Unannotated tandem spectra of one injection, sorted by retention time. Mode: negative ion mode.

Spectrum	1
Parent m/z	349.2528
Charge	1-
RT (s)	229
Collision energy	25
76.922/381,
92.071/393,
212.932/999,
218.984/596,
260.715/454,
268.212/416,
290.936/638,
301.945/613,
302.937/898

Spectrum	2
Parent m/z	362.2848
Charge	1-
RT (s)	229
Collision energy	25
158.978/999,
164.927/521,
174.956/322,
214.262/408,
226.966/372,
248.910/203,
250.897/261,
294.886/306,
301.905/237

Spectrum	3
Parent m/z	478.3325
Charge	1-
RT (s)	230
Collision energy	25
146.059/150,
196.037/232,
206.915/171,
261.087/118,
274.903/498,
301.947/291,
372.801/140,
474.931/137,
478.333/999

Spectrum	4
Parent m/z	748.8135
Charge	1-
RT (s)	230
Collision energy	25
87.115/449,
93.920/423,
112.985/977,
125.923/462,
131.909/458,
174.955/490,
217.962/603,
231.909/599,
408.870/749,
448.270/580,
476.861/999

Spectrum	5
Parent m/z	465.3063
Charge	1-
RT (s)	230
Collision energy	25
96.959/96,
465.306/999

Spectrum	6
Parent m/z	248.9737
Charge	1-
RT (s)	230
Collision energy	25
112.985/999,
180.912/133,
180.923/83,
180.973/35,
198.924/22,
248.974/955

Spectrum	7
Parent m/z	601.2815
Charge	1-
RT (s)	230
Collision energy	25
131.854/64,
174.957/94,
465.307/999,
533.296/187

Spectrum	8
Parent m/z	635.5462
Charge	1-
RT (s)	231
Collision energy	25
174.955/52,
214.117/134,
239.239/154,
285.813/39,
295.906/55,
605.457/43,
635.546/999

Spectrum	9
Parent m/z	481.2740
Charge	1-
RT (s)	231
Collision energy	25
166.036/76,
276.922/86,
335.309/296,
367.297/137,
379.298/999,
413.283/432,
435.270/137

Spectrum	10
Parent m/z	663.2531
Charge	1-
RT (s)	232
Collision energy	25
102.883/107,
112.985/184,
173.168/128,
174.957/314,
191.118/115,
214.748/331,
304.915/112,
465.305/295,
595.264/999

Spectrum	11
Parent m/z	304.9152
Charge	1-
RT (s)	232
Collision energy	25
146.961/172,
174.956/999,
304.915/34

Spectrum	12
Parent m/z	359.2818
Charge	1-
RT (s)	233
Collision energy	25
138.136/651,
154.899/999,
164.927/815,
174.955/943

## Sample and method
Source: Homo sapiens
Mass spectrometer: ABI Sciex 6600 TripleTOF
Sample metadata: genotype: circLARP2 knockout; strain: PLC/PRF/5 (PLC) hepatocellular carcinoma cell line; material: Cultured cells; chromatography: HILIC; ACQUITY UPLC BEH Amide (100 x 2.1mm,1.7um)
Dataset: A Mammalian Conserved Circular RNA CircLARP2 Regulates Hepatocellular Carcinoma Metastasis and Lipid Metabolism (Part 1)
